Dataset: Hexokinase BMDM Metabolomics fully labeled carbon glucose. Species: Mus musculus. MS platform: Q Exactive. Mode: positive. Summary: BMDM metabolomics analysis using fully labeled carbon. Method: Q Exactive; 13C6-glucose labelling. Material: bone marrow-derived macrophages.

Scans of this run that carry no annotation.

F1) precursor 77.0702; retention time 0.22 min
high (over 50%)	59.0599, 60.0439, 77.0702

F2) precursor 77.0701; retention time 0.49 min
high (over 50%)	59.0599, 60.0439, 77.0702

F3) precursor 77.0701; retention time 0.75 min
high (over 50%)	59.0599, 60.0439, 77.0702

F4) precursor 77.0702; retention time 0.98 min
low (up to 10%)	72.0720
high (over 50%)	59.0599, 60.0439, 77.0702

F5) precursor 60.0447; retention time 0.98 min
low (up to 10%)	60.0811
mid (10 to 50%)	60.0640
high (over 50%)	60.0447

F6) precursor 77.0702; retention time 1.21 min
high (over 50%)	59.0599, 60.0439, 77.0701

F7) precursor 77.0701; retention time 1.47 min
high (over 50%)	59.0599, 60.0439, 77.0702

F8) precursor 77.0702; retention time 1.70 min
low (up to 10%)	72.0719
high (over 50%)	59.0598, 60.0439, 77.0701

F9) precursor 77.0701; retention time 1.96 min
low (up to 10%)	72.0719
high (over 50%)	59.0599, 60.0439, 77.0701

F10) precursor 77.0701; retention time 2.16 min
high (over 50%)	59.0599, 60.0439, 77.0702

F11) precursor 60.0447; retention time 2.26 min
low (up to 10%)	60.0811
mid (10 to 50%)	60.0640
high (over 50%)	60.0447

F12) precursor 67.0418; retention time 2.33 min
mid (10 to 50%)	56.0470
high (over 50%)	67.0417
